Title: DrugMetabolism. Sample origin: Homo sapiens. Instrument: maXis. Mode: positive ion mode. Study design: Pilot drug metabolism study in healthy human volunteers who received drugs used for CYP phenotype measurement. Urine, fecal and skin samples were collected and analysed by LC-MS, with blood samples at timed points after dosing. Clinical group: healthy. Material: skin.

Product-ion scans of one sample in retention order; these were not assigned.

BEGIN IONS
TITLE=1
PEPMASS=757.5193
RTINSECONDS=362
157.0995 2
233.1693 1
273.1823 2
323.0854 3
357.2537 2
401.2877 4
402.2912 2
445.3104 2
753.4887 22
754.4922 40
755.0419 5
755.4956 15
755.6000 4
757.5168 100
END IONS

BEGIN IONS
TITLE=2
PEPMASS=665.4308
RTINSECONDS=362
117.0877 2
137.1018 1
166.1223 1
175.1272 2
279.0630 2
295.2223 1
313.2357 1
357.2604 8
358.2639 2
401.2889 2
437.2339 1
663.4625 4
663.5613 2
665.4362 100
END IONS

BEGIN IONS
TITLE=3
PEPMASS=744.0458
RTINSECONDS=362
115.0709 32
117.0860 86
175.1312 86
186.1226 95
215.1433 100
233.1739 48
244.1662 76
273.1855 88
302.2062 51
389.2507 64
447.2939 65
505.3334 44
621.4169 48
737.5028 34
END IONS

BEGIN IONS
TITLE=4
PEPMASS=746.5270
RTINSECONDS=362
117.0862 71
157.1013 33
175.1301 57
186.1218 100
215.1432 85
233.1729 40
244.1638 81
273.1872 67
302.2072 42
331.2244 31
447.2932 45
505.3369 28
563.3751 30
744.8438 30
END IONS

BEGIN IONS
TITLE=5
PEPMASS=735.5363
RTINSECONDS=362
99.0745 26
101.0901 21
108.0808 37
115.0705 30
117.0868 80
137.1035 56
157.1190 30
166.1249 45
175.1302 100
195.1462 18
204.1530 48
233.1740 97
262.1947 31
291.2158 42
END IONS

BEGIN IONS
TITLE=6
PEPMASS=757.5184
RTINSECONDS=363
117.0876 2
186.1220 1
273.1865 2
302.2083 1
401.2846 1
445.3120 1
447.2919 2
505.3375 1
753.4895 13
754.4927 22
755.0383 4
755.4983 8
755.5407 5
757.5176 100
END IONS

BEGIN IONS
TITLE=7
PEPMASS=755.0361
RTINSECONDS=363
157.1006 2
186.1236 2
244.1636 2
357.2627 3
401.2885 3
445.3149 3
753.4889 100
755.0406 6
END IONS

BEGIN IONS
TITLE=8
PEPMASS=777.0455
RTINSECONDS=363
117.0871 36
175.1301 27
186.1230 38
215.1430 43
233.1715 23
244.1634 35
273.1841 35
302.2064 42
331.2284 32
389.2609 27
447.2964 40
505.3332 28
775.4743 67
775.5342 100
END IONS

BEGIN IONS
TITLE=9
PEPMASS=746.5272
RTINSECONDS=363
117.0868 67
157.1003 30
175.1302 54
186.1217 100
215.1435 89
233.1732 37
244.1650 82
273.1870 63
302.2076 47
331.2269 32
389.2528 37
447.2911 34
505.3346 37
621.4192 31
END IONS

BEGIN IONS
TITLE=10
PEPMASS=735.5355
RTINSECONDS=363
99.0747 28
101.0919 22
108.0812 60
115.0709 40
117.0857 71
137.1031 63
157.1190 32
166.1254 42
175.1302 100
195.1453 20
204.1524 64
233.1729 96
262.1945 54
291.2155 46
END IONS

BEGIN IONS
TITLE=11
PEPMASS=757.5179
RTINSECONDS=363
117.0860 1
175.1283 1
186.1204 1
244.1618 1
273.1811 1
401.2864 1
447.2893 2
505.3320 1
563.3835 1
753.4907 8
754.4903 14
755.0400 3
755.4968 6
757.5183 100
END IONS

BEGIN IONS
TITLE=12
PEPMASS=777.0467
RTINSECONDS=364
117.0860 57
175.1308 60
186.1203 79
215.1456 62
244.1654 70
273.1844 70
302.2076 55
331.2307 28
389.2530 35
447.2990 33
505.3329 38
747.0269 29
775.4726 48
775.5328 100
END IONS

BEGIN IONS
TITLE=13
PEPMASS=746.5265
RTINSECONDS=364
99.0754 32
115.0708 30
117.0862 60
157.1007 33
175.1304 49
186.1219 100
215.1427 69
233.1733 32
244.1646 67
273.1856 70
302.2069 43
331.2264 34
389.2520 30
447.2935 33
END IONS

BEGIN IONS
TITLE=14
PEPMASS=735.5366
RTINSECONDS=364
99.0743 20
101.0894 19
108.0809 59
115.0701 36
117.0867 80
137.1029 49
157.1189 24
166.1245 42
175.1302 100
195.1472 21
204.1517 61
233.1734 90
262.1953 39
291.2156 44
END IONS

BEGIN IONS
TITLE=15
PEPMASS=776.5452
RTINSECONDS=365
99.0760 44
117.0866 68
175.1294 81
186.1226 100
215.1434 60
233.1733 67
244.1666 85
273.1858 74
302.2086 52
331.2237 68
389.2522 50
505.3401 65
747.0241 50
776.5375 64
END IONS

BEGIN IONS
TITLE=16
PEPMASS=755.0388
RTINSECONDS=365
186.1207 2
244.1641 2
323.0869 2
357.2603 2
401.2879 5
445.3159 2
753.4891 100
755.0400 7
END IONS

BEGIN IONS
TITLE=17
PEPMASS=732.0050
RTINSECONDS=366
87.0373 32
99.0747 27
108.0810 74
115.0701 29
117.0863 73
137.1037 53
157.1200 27
166.1248 52
175.1293 76
195.1466 30
204.1523 48
233.1733 100
262.1938 36
291.2173 42
END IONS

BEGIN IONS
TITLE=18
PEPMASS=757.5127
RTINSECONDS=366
215.1447 2
233.1739 2
244.1638 2
323.0874 3
401.2879 3
402.2910 2
505.3382 2
679.4615 2
753.4860 17
754.4929 29
755.0366 3
755.4974 12
755.6001 3
757.5169 100
END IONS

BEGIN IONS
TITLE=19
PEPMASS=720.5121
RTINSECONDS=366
87.0382 29
99.0746 51
108.0797 45
115.0684 21
117.0867 100
137.1035 39
157.1188 26
166.1236 42
175.1292 89
195.1421 22
204.1501 33
233.1720 73
291.2162 28
717.5466 40
END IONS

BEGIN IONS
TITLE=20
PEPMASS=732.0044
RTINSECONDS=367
87.0377 22
99.0742 18
101.0914 28
108.0809 58
115.0708 31
117.0865 53
137.1039 53
157.1195 21
166.1256 31
175.1300 83
204.1517 27
233.1738 100
262.1939 29
291.2162 27
END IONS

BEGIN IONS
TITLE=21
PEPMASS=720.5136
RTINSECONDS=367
87.0371 29
101.0918 16
108.0813 54
115.0689 28
117.0862 87
137.1027 22
157.1183 29
166.1246 30
175.1302 75
195.1480 14
233.1727 100
349.2571 15
717.5460 31
718.5361 15
END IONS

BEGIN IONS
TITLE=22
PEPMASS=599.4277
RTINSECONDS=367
85.0948 12
133.0778 5
141.1595 11
187.0340 11
229.2130 9
231.0613 5
260.2380 8
273.2417 10
319.1049 7
327.1880 6
371.2178 6
459.2709 12
597.4670 19
599.4293 100
END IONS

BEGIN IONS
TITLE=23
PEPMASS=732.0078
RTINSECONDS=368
87.0378 41
99.0752 44
108.0813 67
115.0704 55
117.0868 91
137.1027 92
166.1244 61
175.1316 100
186.1244 33
195.1460 32
200.1160 32
204.1527 56
233.1737 82
262.1935 44
END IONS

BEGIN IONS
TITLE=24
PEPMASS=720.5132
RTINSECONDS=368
87.0376 45
108.0793 32
115.0685 64
117.0862 98
137.1039 52
157.1177 25
166.1255 81
175.1297 100
204.1541 23
233.1725 61
262.1935 18
291.2162 34
349.2561 21
718.5338 17
END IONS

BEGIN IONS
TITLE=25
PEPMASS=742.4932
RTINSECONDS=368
99.0723 13
108.0809 14
115.0704 14
117.0862 23
175.1292 34
186.1201 27
215.1452 18
233.1717 18
273.1834 15
505.3315 15
738.5527 11
739.5734 31
740.5775 15
742.4937 100
END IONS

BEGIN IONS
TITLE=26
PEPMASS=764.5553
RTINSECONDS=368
99.0758 36
101.0906 17
108.0802 56
115.0703 43
117.0858 100
137.1018 54
157.1206 23
175.1307 93
204.1497 29
233.1733 75
291.2130 64
349.2594 17
425.3099 24
483.3463 17
END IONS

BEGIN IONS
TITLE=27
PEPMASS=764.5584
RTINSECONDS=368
99.0734 17
108.0810 40
115.0695 19
117.0876 78
137.1031 35
157.1173 20
166.1257 31
175.1315 100
204.1512 32
233.1734 79
262.1938 53
291.2169 25
349.2614 25
367.2695 16
END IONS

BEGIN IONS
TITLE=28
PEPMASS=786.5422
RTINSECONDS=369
115.0702 3
233.1781 3
302.2074 3
337.1041 7
365.1376 3
471.3058 7
782.5422 4
782.5828 8
782.6171 6
783.0720 3
783.5922 23
784.0507 7
784.5978 13
786.5391 100
END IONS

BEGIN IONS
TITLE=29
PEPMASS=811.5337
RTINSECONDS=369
99.0746 3
101.0939 4
117.0877 9
157.1232 3
175.1302 5
186.1210 6
273.1853 4
365.1373 8
367.1134 4
471.3097 5
809.4940 6
809.5609 8
809.6025 7
811.5310 100
END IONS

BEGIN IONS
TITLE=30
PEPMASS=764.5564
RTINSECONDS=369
99.0746 20
108.0817 29
115.0703 36
117.0871 77
137.1030 43
157.1174 19
166.1244 34
175.1297 77
195.1443 21
204.1528 42
233.1731 100
262.1961 43
291.2173 52
320.2380 21
END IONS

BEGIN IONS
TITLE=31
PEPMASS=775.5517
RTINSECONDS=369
117.0860 79
175.1297 60
186.1223 100
215.1445 74
233.1758 58
244.1652 97
273.1833 74
302.2066 43
447.2911 67
505.3369 49
563.3784 57
621.4158 41
679.4642 39
737.5023 43
END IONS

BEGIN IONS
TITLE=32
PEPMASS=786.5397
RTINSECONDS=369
101.0898 2
233.1720 3
273.1912 3
302.2083 2
365.1390 3
447.2858 3
471.3050 2
679.4608 2
782.5760 2
783.5890 7
784.0646 7
784.5278 3
784.5699 6
786.5378 100
END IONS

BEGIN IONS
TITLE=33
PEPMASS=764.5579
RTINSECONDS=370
99.0750 22
101.0907 27
108.0806 43
115.0700 32
117.0865 69
137.1025 49
157.1190 23
166.1255 45
175.1303 87
195.1468 21
204.1530 49
233.1735 100
262.1962 44
291.2160 39
END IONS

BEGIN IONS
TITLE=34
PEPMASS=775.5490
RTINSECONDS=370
117.0860 60
157.1020 63
175.1302 78
186.1218 100
215.1432 89
233.1745 62
244.1652 90
273.1883 83
302.2062 43
389.2505 53
447.2941 58
505.3346 40
563.3779 50
737.5017 38
END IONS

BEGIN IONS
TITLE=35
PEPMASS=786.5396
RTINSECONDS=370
186.1203 2
233.1808 1
273.1837 2
365.1380 2
389.2534 1
447.2985 2
505.3330 2
588.5392 1
621.4172 2
679.4503 1
783.5975 4
784.0563 4
784.5725 5
786.5382 100
END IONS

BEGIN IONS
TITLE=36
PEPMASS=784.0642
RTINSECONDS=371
157.0996 25
175.1315 35
186.1219 23
233.1727 33
244.1623 30
302.2092 39
365.1387 53
389.2557 30
505.3283 22
621.4169 25
679.4564 37
781.5794 58
781.6154 51
784.0566 100
END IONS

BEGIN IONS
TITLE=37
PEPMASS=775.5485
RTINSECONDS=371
115.0707 35
117.0869 69
175.1302 75
186.1213 100
215.1430 91
233.1731 36
244.1646 89
273.1861 88
302.2076 73
389.2561 42
447.2950 43
505.3339 44
563.3784 35
621.4167 38
END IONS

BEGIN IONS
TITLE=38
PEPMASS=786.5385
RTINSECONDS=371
175.1299 1
186.1194 1
215.1415 1
273.1836 1
302.2075 1
447.2947 1
505.3356 1
563.3763 2
737.5000 1
783.0516 1
783.5921 3
784.0566 4
784.5642 5
786.5394 100
END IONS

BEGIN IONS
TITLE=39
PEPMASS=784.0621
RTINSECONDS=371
117.0868 38
175.1312 27
186.1210 49
215.1413 22
233.1711 37
273.1881 31
365.1355 26
389.2581 22
621.4213 22
679.4551 26
776.0507 23
781.5240 22
781.5809 37
784.0635 100
END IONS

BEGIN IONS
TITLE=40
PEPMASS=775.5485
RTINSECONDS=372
117.0865 71
175.1312 65
186.1217 100
215.1434 92
233.1733 43
244.1644 83
273.1864 81
302.2067 64
331.2295 42
389.2530 40
447.2927 45
505.3361 51
563.3760 35
621.4158 39
END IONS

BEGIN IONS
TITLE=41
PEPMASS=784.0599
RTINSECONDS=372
99.0744 12
186.1226 30
215.1466 18
233.1752 15
273.1869 13
302.2095 23
447.2926 24
505.3355 28
563.3770 20
604.5272 13
621.4204 24
679.4651 12
781.6080 26
784.0597 100
END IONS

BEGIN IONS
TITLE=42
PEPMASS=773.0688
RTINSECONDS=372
117.0855 73
157.0996 46
175.1301 55
186.1206 86
215.1427 78
233.1731 49
244.1646 100
273.1851 66
302.2075 46
389.2517 60
447.2939 61
505.3331 58
563.3770 55
679.4600 49
END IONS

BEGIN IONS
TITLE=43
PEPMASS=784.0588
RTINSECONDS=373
117.0868 20
175.1309 23
186.1203 27
215.1460 24
233.1722 21
244.1633 20
273.1860 20
447.2984 21
563.3730 36
621.4248 23
679.4615 29
780.5665 19
781.6068 30
784.0581 100
END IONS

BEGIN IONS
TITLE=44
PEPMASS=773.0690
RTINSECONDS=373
117.0867 81
157.0999 45
175.1304 68
186.1215 91
215.1438 87
244.1656 100
273.1851 79
302.2076 51
389.2534 60
447.2930 60
505.3361 55
563.3797 55
621.4163 50
771.5160 65
END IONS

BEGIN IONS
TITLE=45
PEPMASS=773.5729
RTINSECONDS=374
117.0864 66
175.1300 50
186.1224 100
215.1431 68
244.1643 81
273.1869 77
302.2069 44
389.2535 46
447.2931 59
505.3367 51
563.3748 57
621.4180 50
771.5175 74
772.0185 60
END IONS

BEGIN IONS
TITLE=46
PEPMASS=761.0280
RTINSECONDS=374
99.0752 20
101.0921 28
108.0808 40
115.0711 35
117.0862 70
137.1028 45
157.1195 25
166.1252 39
175.1301 100
195.1475 23
204.1520 42
233.1748 91
262.1956 31
291.2152 43
END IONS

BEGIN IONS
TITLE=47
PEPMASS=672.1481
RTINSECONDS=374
108.0831 92
115.0691 30
117.0881 100
137.1014 65
166.1258 30
175.1312 60
186.1230 67
195.1469 82
215.1486 42
233.1718 72
291.2151 29
447.2913 31
505.3413 43
563.3768 36
END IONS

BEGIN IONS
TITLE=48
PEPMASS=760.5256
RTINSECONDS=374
87.0378 26
99.0747 29
101.0909 25
108.0804 55
115.0707 36
117.0856 73
137.1030 46
166.1248 38
175.1302 99
195.1453 30
204.1522 50
233.1734 100
262.1956 37
291.2155 43
END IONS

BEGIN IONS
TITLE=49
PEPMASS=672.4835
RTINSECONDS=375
87.0388 28
99.0751 34
108.0823 58
115.0711 30
117.0858 100
137.1038 37
157.1216 25
166.1264 57
175.1303 58
195.1474 39
215.1418 26
233.1743 43
291.2168 42
621.4206 25
END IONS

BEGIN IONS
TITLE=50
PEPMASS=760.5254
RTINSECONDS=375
87.0381 22
101.0912 23
108.0806 39
115.0704 26
117.0871 65
137.1030 61
157.1193 37
166.1256 39
175.1299 100
195.1468 23
204.1517 55
233.1745 83
262.1967 33
291.2169 43
END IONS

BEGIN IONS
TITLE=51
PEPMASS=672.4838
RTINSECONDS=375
87.0382 26
108.0812 100
117.0870 84
166.1254 36
175.1296 57
195.1485 36
215.1478 39
233.1751 64
244.1656 27
273.1957 29
291.2207 37
563.3728 27
564.3909 27
621.4108 28
END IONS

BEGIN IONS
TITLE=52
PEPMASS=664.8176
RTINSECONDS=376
108.0817 41
115.0695 35
117.0862 100
137.1042 32
166.1215 20
175.1297 58
195.1469 17
204.1509 17
215.1657 17
233.1735 57
291.2130 18
349.2572 26
357.2602 31
551.3309 19
END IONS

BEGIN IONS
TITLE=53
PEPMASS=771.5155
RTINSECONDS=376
117.0865 35
175.1307 41
186.1215 49
215.1456 26
244.1646 30
389.2547 20
447.2922 40
505.3363 25
621.4131 21
679.4569 27
767.5090 34
768.5087 64
769.5271 31
771.5151 100
END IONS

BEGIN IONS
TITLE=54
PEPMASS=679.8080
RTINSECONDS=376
175.1252 15
215.1402 18
233.1722 18
247.8270 23
337.1039 55
365.1363 100
366.1404 26
380.2470 22
409.2663 22
438.2888 18
447.2957 13
467.3133 18
505.3314 16
677.4998 16
END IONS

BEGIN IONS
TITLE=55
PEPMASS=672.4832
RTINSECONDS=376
108.0820 100
115.0697 34
117.0857 100
137.1020 59
166.1261 81
175.1299 63
195.1483 27
195.8012 54
215.1476 78
224.1708 29
233.1745 46
244.1652 28
273.1868 36
447.2922 33
END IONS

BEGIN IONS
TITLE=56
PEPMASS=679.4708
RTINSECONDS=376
99.0746 26
101.0911 18
117.0863 18
175.1274 16
186.1180 16
228.8130 14
233.1711 12
337.1064 53
365.1360 100
366.1376 30
409.2671 20
438.7870 13
467.3106 22
496.3300 12
END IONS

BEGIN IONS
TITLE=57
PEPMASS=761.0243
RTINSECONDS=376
99.0749 47
101.0895 30
108.0796 48
115.0703 40
117.0860 62
137.1028 62
157.1186 37
159.1349 17
166.1263 22
175.1298 100
204.1532 30
233.1713 88
262.1964 52
291.2136 40
END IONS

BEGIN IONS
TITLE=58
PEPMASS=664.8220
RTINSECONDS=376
99.0748 28
108.0811 55
115.0689 33
117.0870 77
137.1030 48
166.1261 24
175.1309 100
204.1532 18
233.1747 59
234.1763 19
291.2202 32
495.2646 38
551.3290 50
607.3965 41
END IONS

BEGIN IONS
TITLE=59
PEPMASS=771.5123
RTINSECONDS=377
115.0703 24
117.0885 25
175.1289 32
186.1239 26
215.1409 26
273.1852 27
447.2910 33
621.4088 27
679.4650 27
737.4984 24
767.5077 49
768.5073 76
769.5125 45
771.5168 100
END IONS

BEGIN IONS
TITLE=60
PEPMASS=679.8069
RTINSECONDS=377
117.0868 14
175.1281 19
244.1651 15
247.8253 17
337.1051 36
338.1136 13
365.1376 100
366.1379 32
380.2383 15
389.2476 15
409.2649 16
438.2951 14
554.8671 14
677.4811 14
END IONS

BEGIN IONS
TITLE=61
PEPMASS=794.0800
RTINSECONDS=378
108.0803 63
115.0717 34
117.0860 100
137.1030 60
157.1192 31
166.1261 52
175.1304 99
195.1444 31
204.1516 69
233.1729 95
262.1953 49
291.2155 60
320.2416 28
349.2604 27
END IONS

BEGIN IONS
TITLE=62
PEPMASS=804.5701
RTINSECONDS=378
115.0679 37
117.0860 94
157.1207 38
175.1299 100
186.1224 75
215.1439 64
244.1644 86
273.1838 66
302.2099 42
302.7099 37
447.2899 54
505.3301 52
563.3709 38
621.4197 53
END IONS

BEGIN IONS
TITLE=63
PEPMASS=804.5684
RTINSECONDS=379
117.0856 77
175.1306 64
186.1225 100
215.1434 62
233.1723 50
244.1638 51
273.1847 92
302.2076 44
389.2499 51
447.2926 43
505.3362 44
563.3790 52
621.4183 50
679.4609 47
END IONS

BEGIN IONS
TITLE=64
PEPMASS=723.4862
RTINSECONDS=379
117.0864 8
439.2016 10
495.2671 23
496.2706 8
551.3284 29
552.3336 9
607.3924 34
608.3934 22
663.4524 100
664.4560 42
665.4590 10
685.4314 15
686.4411 8
723.4781 25
END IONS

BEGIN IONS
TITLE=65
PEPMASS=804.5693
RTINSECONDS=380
99.0753 35
117.0861 80
157.1178 39
175.1308 69
186.1216 87
215.1441 100
233.1730 47
244.1641 77
273.1858 80
302.2063 60
331.2305 42
505.3371 41
621.4197 35
679.4599 32
END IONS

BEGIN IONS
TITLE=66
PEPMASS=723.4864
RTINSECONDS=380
383.1401 5
439.2012 8
495.2667 21
496.2701 6
551.3295 25
552.3318 8
607.3928 44
608.3957 18
663.4534 100
664.4552 50
665.4590 10
685.4341 18
686.4373 6
723.4793 20
END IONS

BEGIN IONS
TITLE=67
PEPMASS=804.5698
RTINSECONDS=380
99.0752 42
117.0862 76
157.1194 53
175.1300 68
186.1222 100
215.1442 94
233.1732 58
244.1655 99
273.1865 95
302.2064 71
331.2258 44
447.2941 56
505.3341 42
563.3786 45
END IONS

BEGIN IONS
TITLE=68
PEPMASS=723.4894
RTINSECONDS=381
383.1430 5
439.2033 11
495.2652 21
496.2702 5
551.3288 27
552.3334 9
607.3920 35
608.3952 20
609.3978 4
663.4540 100
664.4584 48
665.4603 10
685.4378 16
686.4396 7
END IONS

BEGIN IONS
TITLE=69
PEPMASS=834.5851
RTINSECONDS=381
117.0864 50
175.1311 87
186.1222 83
233.1720 58
244.1650 92
273.1850 100
302.2062 72
331.2217 67
389.2668 58
447.2953 58
505.3388 51
563.3802 70
621.4188 54
679.4642 50
END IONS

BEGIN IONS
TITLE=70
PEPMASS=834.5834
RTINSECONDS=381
115.0707 53
117.0856 100
175.1292 88
186.1210 61
215.1440 87
233.1740 81
244.1657 88
273.1857 77
302.2081 98
331.2284 95
389.2580 58
447.2948 64
505.3330 63
805.0710 71
END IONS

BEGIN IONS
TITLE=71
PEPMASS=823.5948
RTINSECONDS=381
108.0817 45
115.0711 30
117.0853 58
137.1032 57
157.1194 24
166.1261 32
175.1297 81
195.1460 22
204.1537 37
233.1720 100
262.1949 46
291.2181 42
320.2361 28
349.2602 47
END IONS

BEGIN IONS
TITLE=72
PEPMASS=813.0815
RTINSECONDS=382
115.0690 13
175.1296 14
186.1223 24
215.1452 22
233.1735 15
447.2898 16
505.3395 13
563.3749 14
621.4254 21
679.4607 16
737.4998 13
795.5422 14
811.5328 100
813.0820 86
END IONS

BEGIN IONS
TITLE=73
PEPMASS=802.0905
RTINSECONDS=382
117.0862 74
175.1291 69
186.1215 100
215.1441 82
244.1654 85
273.1870 90
302.2079 53
389.2529 53
447.2953 59
505.3362 62
563.3762 49
621.4178 50
679.4587 55
800.5331 53
END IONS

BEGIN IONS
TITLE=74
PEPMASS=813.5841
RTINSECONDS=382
186.1223 29
233.1759 23
273.1833 19
389.2605 19
447.2986 28
505.3337 19
563.3838 30
621.4151 36
679.4658 28
737.5013 24
795.5486 20
811.5323 100
811.6028 20
813.5837 84
END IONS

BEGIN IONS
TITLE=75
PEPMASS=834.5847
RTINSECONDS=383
117.0865 49
175.1303 32
186.1221 59
215.1438 59
233.1743 39
244.1645 100
273.1860 84
302.2069 76
331.2286 57
360.2473 42
389.2682 46
563.3790 34
804.5728 45
805.0721 38
END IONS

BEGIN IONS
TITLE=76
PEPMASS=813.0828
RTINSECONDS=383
117.0882 14
175.1298 18
186.1230 28
215.1435 18
244.1627 18
331.2287 16
389.2558 18
447.2912 23
563.3787 23
621.4172 23
679.4592 25
737.4999 21
811.5315 100
813.0809 90
END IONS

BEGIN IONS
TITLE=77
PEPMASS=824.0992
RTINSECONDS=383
101.0901 40
108.0796 30
115.0681 43
117.0858 63
137.1031 34
157.1184 45
175.1303 100
204.1519 61
233.1741 87
262.1942 61
291.2185 75
320.2334 29
349.2620 33
822.5510 30
END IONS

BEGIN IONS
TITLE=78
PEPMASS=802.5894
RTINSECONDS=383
117.0858 74
175.1303 74
186.1216 100
215.1437 90
244.1639 67
273.1870 79
302.2083 57
389.2556 58
447.2928 56
505.3357 51
621.4186 57
679.4599 51
800.5378 86
801.0385 75
END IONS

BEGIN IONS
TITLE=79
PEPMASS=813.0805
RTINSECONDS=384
99.0744 15
117.0871 31
175.1319 47
186.1198 17
215.1461 19
244.1680 12
447.2969 23
505.3417 13
563.3814 15
621.4224 18
679.4587 18
809.6052 13
811.5303 100
813.0815 91
END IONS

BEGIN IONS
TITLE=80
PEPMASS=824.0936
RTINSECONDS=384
101.0888 33
108.0803 72
115.0706 34
117.0859 65
137.1028 70
166.1265 30
175.1300 89
195.1466 46
204.1507 33
233.1760 100
262.1961 50
291.2173 58
349.2596 52
822.5579 32
END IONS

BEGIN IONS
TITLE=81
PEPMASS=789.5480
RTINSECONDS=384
87.0381 24
99.0743 22
108.0805 56
115.0712 29
117.0864 61
137.1032 37
157.1195 33
166.1249 18
175.1301 77
204.1519 51
233.1727 100
262.1951 40
291.2139 30
425.3133 19
END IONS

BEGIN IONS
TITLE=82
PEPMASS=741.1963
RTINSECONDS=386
117.0876 39
149.0409 25
175.1281 31
233.1752 24
239.0920 28
299.0611 100
355.0709 24
359.0266 35
429.0891 55
430.0917 28
503.1081 73
504.1103 25
505.1072 29
738.5878 21
END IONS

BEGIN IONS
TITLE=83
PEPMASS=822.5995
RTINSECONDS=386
108.0801 50
115.0731 48
117.0865 100
137.1023 55
166.1276 40
175.1289 97
204.1506 54
215.1634 35
233.1732 89
262.1957 63
291.2185 84
349.2591 32
355.0695 37
407.3021 45
END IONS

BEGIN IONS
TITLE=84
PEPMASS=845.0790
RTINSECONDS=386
108.0806 6
175.1327 11
233.1717 6
389.2535 9
563.3774 7
737.5110 7
815.5573 6
841.5400 31
841.6345 11
842.1112 7
842.5440 21
843.1055 10
843.5718 63
845.0799 100
END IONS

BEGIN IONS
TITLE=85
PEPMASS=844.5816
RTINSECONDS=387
101.0924 6
117.0847 10
175.1303 6
186.1203 6
233.1777 7
244.1640 6
291.2179 5
291.7268 5
840.6505 6
841.5419 37
842.1052 23
842.5370 16
842.6014 19
844.5823 100
END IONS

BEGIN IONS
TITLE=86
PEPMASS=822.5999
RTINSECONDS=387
101.0900 34
108.0824 28
115.0701 30
117.0851 72
137.1041 51
157.1180 30
175.1295 95
195.1446 26
204.1536 48
233.1713 100
262.1954 46
291.2154 41
320.2351 36
820.5713 28
END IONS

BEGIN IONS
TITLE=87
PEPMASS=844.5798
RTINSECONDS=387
87.0393 2
115.0690 2
175.1279 4
186.1228 5
233.1741 3
447.2907 3
563.3848 3
841.0832 3
841.5485 13
841.6755 3
842.0992 8
842.5496 6
842.5974 6
844.5805 100
END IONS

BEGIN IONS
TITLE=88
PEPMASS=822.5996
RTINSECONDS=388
99.0745 26
101.0908 20
108.0814 33
115.0712 15
117.0868 76
137.1038 31
157.1187 26
166.1253 35
175.1305 85
204.1532 41
233.1749 100
262.1942 58
291.2170 39
320.2378 25
END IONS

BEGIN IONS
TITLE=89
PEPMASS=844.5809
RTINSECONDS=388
117.0854 2
157.1172 2
233.1750 3
244.1665 3
447.2872 2
563.3747 2
621.4204 2
737.5051 2
840.6696 2
841.0999 3
841.5388 7
842.0998 9
842.6030 8
844.5801 100
END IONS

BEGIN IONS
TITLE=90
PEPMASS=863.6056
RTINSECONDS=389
117.0865 51
186.1198 34
215.1456 100
233.1738 42
244.1641 50
273.1873 64
302.2082 66
331.2256 45
360.2495 40
389.2477 34
447.2945 57
505.3415 67
679.4608 45
833.5812 39
END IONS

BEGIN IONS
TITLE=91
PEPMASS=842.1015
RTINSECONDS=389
99.0763 31
115.0697 22
117.0838 21
175.1299 46
177.1260 29
186.1210 54
233.1713 40
447.2953 22
499.3365 20
563.3827 37
621.4150 22
738.5034 25
839.6589 82
842.0999 100
END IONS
